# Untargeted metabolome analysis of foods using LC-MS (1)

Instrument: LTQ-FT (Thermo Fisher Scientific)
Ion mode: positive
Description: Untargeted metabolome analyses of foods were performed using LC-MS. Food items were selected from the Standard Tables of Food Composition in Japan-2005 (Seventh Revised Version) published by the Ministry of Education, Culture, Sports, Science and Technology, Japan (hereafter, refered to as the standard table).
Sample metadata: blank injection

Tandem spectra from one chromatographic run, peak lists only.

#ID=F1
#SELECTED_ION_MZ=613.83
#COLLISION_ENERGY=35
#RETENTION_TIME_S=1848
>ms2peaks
595.84; 1.00
613.63; 0.41
578.03; 0.16

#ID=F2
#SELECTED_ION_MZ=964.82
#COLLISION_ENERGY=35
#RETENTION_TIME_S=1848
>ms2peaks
396.74; 1.00
400.53; 0.88

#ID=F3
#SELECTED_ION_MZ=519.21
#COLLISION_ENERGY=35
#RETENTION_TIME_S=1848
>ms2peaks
510.40; 1.00
279.33; 0.49
427.24; 0.38
419.17; 0.34
249.02; 0.21

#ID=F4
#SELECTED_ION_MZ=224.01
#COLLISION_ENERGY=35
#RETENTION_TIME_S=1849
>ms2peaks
182.86; 1.00
207.15; 0.38
210.03; 0.11
177.91; 0.06
200.94; 0.06
93.00; 0.04
152.12; 0.03
139.20; 0.03
208.30; 0.02
206.14; 0.02
181.06; 0.02
175.99; 0.02
193.27; 0.01

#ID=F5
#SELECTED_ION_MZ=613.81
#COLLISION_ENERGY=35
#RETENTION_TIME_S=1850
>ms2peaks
221.53; 1.00
460.30; 0.67
492.35; 0.58
516.92; 0.50
595.16; 0.43
542.08; 0.24

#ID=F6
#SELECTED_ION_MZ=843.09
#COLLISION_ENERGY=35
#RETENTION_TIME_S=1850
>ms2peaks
817.32; 1.00
376.79; 0.76

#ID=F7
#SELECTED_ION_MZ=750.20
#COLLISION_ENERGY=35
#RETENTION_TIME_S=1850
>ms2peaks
542.87; 1.00
723.74; 0.27

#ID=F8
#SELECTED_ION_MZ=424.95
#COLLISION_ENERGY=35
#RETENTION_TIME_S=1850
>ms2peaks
407.62; 1.00
228.97; 0.58
158.57; 0.53
389.25; 0.19

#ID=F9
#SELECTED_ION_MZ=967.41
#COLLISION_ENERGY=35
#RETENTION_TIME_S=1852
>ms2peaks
408.36; 1.00
474.02; 0.98
950.38; 0.90
612.71; 0.75
369.38; 0.55
942.96; 0.50

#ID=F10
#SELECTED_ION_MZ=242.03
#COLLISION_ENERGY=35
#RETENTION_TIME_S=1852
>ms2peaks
200.99; 1.00
224.18; 0.28
210.09; 0.20
223.23; 0.07
206.18; 0.06
218.94; 0.06
197.00; 0.04
95.23; 0.03
97.96; 0.03
213.90; 0.02
228.52; 0.02
129.03; 0.02
167.28; 0.02
196.07; 0.02

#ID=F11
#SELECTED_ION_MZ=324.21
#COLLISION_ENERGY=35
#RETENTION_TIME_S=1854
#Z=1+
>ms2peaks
268.23; 1.00
212.16; 0.03

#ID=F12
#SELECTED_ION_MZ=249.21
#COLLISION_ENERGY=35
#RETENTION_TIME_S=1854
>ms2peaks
173.00; 1.00
114.74; 0.37
231.01; 0.19
172.30; 0.11
174.96; 0.10
116.88; 0.09
203.10; 0.08
100.84; 0.07
193.13; 0.07
208.07; 0.06
224.52; 0.03
174.16; 0.03
217.12; 0.02
132.99; 0.02
155.20; 0.02
81.05; 0.01
236.63; 0.01
237.24; 0.01
207.21; 0.01
204.87; 0.01
225.77; 0.01

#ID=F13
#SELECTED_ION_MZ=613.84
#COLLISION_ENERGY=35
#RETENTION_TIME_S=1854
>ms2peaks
551.27; 1.00
575.80; 0.90
578.00; 0.64
366.68; 0.51
558.02; 0.48
455.88; 0.45
578.79; 0.42
568.19; 0.35

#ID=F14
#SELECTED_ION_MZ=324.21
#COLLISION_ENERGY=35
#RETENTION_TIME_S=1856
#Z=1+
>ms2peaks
268.17; 1.00
212.08; 0.03

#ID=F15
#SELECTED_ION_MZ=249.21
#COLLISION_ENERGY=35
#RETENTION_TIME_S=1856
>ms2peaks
173.03; 1.00
114.90; 0.22
231.02; 0.15
172.32; 0.11
175.00; 0.10
116.87; 0.08
100.81; 0.07
193.14; 0.04
203.02; 0.03
158.93; 0.03
205.04; 0.03
220.76; 0.02
114.18; 0.02
174.36; 0.02
203.86; 0.02
225.73; 0.02
191.14; 0.01
208.08; 0.01
217.77; 0.01

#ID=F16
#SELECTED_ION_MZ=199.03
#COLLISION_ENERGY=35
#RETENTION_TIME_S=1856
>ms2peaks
157.93; 1.00
110.92; 0.35
68.90; 0.33
83.09; 0.27
96.07; 0.27
129.17; 0.25
107.06; 0.25
111.74; 0.22
113.94; 0.18
120.83; 0.14
180.97; 0.14
163.09; 0.13
121.76; 0.13
139.05; 0.13
70.00; 0.11
78.75; 0.09
97.12; 0.07
153.22; 0.07
126.09; 0.06
83.76; 0.06
155.19; 0.06
72.17; 0.06

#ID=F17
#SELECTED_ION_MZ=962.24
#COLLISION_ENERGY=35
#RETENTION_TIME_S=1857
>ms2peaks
925.43; 1.00
402.75; 0.90
558.58; 0.58

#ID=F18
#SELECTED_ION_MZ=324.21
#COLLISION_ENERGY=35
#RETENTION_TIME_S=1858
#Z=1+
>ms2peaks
268.20; 1.00
212.06; 0.01
308.47; 0.01

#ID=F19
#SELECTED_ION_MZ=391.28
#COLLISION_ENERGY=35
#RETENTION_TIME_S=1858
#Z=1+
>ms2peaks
167.99; 1.00
261.64; 0.95
166.95; 0.71
280.04; 0.69
260.53; 0.60
217.28; 0.51
271.05; 0.34

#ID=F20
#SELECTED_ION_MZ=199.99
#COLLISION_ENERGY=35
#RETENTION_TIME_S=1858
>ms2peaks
158.80; 1.00
181.92; 0.06
159.44; 0.03
83.03; 0.03
177.01; 0.03
165.00; 0.01
181.29; 0.01
84.12; 0.01
112.00; 0.01

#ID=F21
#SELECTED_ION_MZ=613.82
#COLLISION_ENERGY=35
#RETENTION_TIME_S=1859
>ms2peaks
604.63; 1.00
304.24; 0.17
594.97; 0.15
530.12; 0.08
572.84; 0.05

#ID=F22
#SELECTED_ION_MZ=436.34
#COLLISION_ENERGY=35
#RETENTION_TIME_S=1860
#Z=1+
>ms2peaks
391.23; 1.00
390.60; 0.39
377.39; 0.09
185.91; 0.06
409.73; 0.06
277.62; 0.05
257.51; 0.04
258.51; 0.03
426.90; 0.03
313.79; 0.02
279.34; 0.02
417.52; 0.02
280.38; 0.02
394.68; 0.01

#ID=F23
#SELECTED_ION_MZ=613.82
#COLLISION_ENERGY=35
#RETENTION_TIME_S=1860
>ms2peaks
567.63; 1.00
596.26; 1.00
575.15; 0.84
583.60; 0.65
603.92; 0.58
582.88; 0.37
572.63; 0.36
511.95; 0.20
517.48; 0.20
542.28; 0.18
566.71; 0.18
595.56; 0.16
435.68; 0.15
353.39; 0.14
208.76; 0.10

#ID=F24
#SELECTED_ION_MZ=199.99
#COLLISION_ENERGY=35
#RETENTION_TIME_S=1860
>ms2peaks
158.91; 1.00
182.13; 0.06
183.74; 0.04
99.19; 0.04
98.04; 0.03
97.16; 0.03
122.03; 0.02
126.99; 0.02
176.66; 0.02
117.16; 0.02
115.99; 0.02

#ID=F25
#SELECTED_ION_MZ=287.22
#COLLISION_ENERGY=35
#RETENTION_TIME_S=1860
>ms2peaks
268.81; 1.00

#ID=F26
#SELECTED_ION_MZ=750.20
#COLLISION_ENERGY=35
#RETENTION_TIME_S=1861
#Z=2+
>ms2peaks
732.47; 1.00
743.68; 0.55
291.88; 0.41
824.60; 0.33
751.70; 0.29
977.78; 0.26
1008.42; 0.24
1127.28; 0.19

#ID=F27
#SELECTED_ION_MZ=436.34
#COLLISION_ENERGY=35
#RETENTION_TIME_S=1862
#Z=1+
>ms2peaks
391.05; 1.00
419.09; 0.05
395.45; 0.04
417.77; 0.03
362.13; 0.02

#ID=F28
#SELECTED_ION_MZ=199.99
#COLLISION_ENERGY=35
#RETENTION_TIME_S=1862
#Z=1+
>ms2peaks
158.95; 1.00
182.03; 0.04
107.89; 0.04
125.98; 0.03
86.02; 0.03
122.05; 0.02
158.04; 0.02
94.13; 0.02
96.90; 0.02
106.05; 0.02
71.96; 0.01

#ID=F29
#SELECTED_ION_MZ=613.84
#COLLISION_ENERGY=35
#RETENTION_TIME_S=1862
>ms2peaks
590.29; 1.00
578.96; 0.43
571.41; 0.38
486.51; 0.15
557.93; 0.13
585.30; 0.10

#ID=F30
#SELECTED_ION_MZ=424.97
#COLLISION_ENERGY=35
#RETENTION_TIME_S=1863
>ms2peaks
275.52; 1.00
244.94; 0.87
383.85; 0.83
406.87; 0.75
355.50; 0.61
407.52; 0.48
174.98; 0.43
397.19; 0.41
344.84; 0.33
393.07; 0.33
379.04; 0.20

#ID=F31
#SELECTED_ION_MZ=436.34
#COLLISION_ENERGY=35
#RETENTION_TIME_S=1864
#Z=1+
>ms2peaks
391.03; 1.00
435.96; 0.08
426.95; 0.05
260.97; 0.01

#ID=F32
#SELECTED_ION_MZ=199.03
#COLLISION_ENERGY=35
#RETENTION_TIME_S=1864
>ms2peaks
158.01; 1.00
97.07; 0.67
80.99; 0.39
180.98; 0.33
157.28; 0.26
107.07; 0.26
95.02; 0.23
116.13; 0.18
128.31; 0.18
138.93; 0.17
93.91; 0.14
113.77; 0.12
100.23; 0.11
75.69; 0.09
126.13; 0.08
182.11; 0.07
184.16; 0.06
84.87; 0.06
66.76; 0.05
83.91; 0.05
104.92; 0.05

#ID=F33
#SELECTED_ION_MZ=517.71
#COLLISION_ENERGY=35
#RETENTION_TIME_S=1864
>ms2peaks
506.11; 1.00
493.90; 0.72
463.00; 0.39
456.08; 0.36
333.10; 0.26
499.98; 0.16
384.46; 0.12
228.21; 0.09

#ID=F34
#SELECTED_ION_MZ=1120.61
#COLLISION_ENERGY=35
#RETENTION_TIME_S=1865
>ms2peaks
890.16; 1.00
666.54; 0.62
911.35; 0.53
365.36; 0.25
884.17; 0.18

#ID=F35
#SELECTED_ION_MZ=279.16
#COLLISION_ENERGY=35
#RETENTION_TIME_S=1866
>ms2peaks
204.77; 1.00
166.93; 0.19
261.19; 0.14
149.01; 0.14
242.55; 0.06
179.08; 0.04
209.28; 0.04
236.42; 0.03
259.69; 0.03
243.24; 0.02
192.89; 0.01

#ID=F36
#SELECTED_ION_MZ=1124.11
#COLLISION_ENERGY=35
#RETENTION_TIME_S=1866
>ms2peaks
1082.86; 1.00
1124.35; 0.24
327.36; 0.22

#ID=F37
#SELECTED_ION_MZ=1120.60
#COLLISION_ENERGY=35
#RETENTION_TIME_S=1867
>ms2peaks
1056.87; 1.00
990.17; 0.28
634.27; 0.22
837.92; 0.16
1095.57; 0.15

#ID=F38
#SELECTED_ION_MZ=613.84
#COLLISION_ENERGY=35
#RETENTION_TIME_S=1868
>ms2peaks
600.75; 1.00
257.47; 0.61
287.95; 0.36
499.98; 0.23

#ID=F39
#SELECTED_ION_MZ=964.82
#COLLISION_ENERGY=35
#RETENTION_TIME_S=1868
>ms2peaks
945.74; 1.00
889.14; 0.45
952.77; 0.22
878.63; 0.05

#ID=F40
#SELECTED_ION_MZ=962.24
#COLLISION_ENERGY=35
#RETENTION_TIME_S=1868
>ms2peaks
932.50; 1.00
900.13; 0.25

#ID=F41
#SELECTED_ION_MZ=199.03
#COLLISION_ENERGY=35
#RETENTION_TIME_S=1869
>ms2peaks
157.97; 1.00
199.09; 0.78
82.96; 0.64
180.88; 0.43
156.88; 0.31
121.13; 0.29
110.86; 0.28
129.13; 0.25
96.91; 0.23
121.95; 0.21
126.03; 0.17
106.95; 0.16
125.12; 0.15
138.95; 0.13
80.93; 0.13
66.95; 0.10
96.09; 0.08
108.01; 0.08
170.96; 0.08
127.01; 0.08
84.99; 0.08
72.71; 0.07

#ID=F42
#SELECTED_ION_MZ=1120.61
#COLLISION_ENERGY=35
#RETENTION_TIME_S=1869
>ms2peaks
890.30; 1.00
954.30; 0.32

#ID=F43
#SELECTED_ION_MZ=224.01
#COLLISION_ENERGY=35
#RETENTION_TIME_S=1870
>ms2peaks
182.84; 1.00
207.10; 0.24
178.03; 0.13
209.03; 0.08
192.96; 0.05
206.01; 0.03
224.26; 0.02

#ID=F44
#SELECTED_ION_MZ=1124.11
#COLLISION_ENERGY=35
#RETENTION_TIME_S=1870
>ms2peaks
879.62; 1.00
898.16; 0.52
481.78; 0.38
878.17; 0.30

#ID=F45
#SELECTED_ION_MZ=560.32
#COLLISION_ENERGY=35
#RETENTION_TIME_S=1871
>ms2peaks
250.17; 1.00
518.14; 0.87
297.46; 0.38
478.72; 0.38
523.87; 0.32
493.51; 0.19
246.24; 0.19
177.43; 0.14
433.91; 0.14
513.97; 0.10

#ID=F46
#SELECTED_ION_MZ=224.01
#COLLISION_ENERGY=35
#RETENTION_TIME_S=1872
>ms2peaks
182.97; 1.00
207.06; 0.58
200.85; 0.09
206.01; 0.06
203.69; 0.04
193.03; 0.02
177.98; 0.02
202.76; 0.02
164.91; 0.02
141.98; 0.01
179.92; 0.01
118.88; 0.01
94.07; 0.01
100.97; 0.01
208.16; 0.01

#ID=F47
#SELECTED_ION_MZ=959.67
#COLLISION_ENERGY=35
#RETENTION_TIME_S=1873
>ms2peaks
895.55; 1.00

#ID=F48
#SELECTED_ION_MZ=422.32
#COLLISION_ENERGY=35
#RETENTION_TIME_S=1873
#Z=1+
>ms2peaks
391.10; 1.00
381.02; 0.60
410.89; 0.41
404.30; 0.29
377.24; 0.11
276.67; 0.05

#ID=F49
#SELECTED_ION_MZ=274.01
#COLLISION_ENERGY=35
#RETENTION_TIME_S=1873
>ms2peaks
149.05; 1.00
245.89; 0.62
256.29; 0.51
264.97; 0.34
236.02; 0.31
274.20; 0.26

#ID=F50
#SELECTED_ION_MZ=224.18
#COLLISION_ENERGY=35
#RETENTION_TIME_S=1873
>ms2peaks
182.92; 1.00
206.98; 0.88
178.07; 0.07
192.77; 0.05
200.96; 0.05
203.49; 0.03
151.90; 0.02
153.03; 0.01

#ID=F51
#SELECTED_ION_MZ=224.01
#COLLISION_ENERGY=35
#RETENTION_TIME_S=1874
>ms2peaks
182.90; 1.00
207.04; 0.62
165.25; 0.05
200.88; 0.04
206.10; 0.03
164.04; 0.02
161.12; 0.02

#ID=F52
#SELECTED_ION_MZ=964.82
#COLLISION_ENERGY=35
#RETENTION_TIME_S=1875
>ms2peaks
932.47; 1.00
369.34; 0.73
340.11; 0.54
939.41; 0.52
638.51; 0.34
804.43; 0.23

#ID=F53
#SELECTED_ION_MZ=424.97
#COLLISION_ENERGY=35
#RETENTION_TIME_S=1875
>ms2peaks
383.74; 1.00
408.22; 0.63
425.07; 0.62
409.13; 0.59
348.91; 0.35
239.38; 0.32
301.36; 0.26

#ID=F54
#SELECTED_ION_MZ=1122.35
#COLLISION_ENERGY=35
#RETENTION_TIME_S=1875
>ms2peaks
1122.03; 1.00
890.11; 0.57
379.40; 0.41
880.00; 0.38
991.59; 0.24
655.17; 0.20
990.14; 0.16

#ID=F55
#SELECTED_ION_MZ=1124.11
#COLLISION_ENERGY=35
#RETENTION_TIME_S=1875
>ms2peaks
591.63; 1.00
1109.35; 0.58

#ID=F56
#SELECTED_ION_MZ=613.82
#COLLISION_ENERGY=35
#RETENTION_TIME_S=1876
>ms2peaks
499.03; 1.00
565.37; 0.34
406.14; 0.18

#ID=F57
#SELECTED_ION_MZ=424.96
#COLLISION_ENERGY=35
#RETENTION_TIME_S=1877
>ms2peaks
336.40; 1.00
380.98; 0.64
416.28; 0.49
405.92; 0.43
322.72; 0.43
375.20; 0.40
378.15; 0.33
409.20; 0.32
149.11; 0.29
220.18; 0.29
365.23; 0.22
294.27; 0.21
216.96; 0.21

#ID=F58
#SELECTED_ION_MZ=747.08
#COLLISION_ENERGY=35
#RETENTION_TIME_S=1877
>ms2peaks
579.38; 1.00
656.87; 0.50

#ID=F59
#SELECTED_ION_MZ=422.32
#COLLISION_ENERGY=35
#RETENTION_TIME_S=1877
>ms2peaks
391.06; 1.00
404.51; 0.25
408.10; 0.22
373.32; 0.09
387.07; 0.06
350.31; 0.05
329.08; 0.04
378.90; 0.03
260.64; 0.02
380.54; 0.02

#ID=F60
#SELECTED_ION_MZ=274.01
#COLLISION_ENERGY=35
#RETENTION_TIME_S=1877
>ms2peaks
224.99; 1.00
178.16; 0.97
189.06; 0.79
256.13; 0.71
233.12; 0.69
207.01; 0.62
251.01; 0.57
149.01; 0.53
228.15; 0.43
257.05; 0.36
255.20; 0.28
242.58; 0.18

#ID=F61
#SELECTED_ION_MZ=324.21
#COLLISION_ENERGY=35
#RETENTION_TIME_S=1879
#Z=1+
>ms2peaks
268.15; 1.00
212.09; 0.03

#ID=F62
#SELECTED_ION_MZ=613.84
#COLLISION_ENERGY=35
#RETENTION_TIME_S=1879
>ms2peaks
595.93; 1.00
539.54; 0.96
583.88; 0.18

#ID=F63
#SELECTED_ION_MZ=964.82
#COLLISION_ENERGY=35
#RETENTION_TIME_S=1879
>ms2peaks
331.31; 1.00
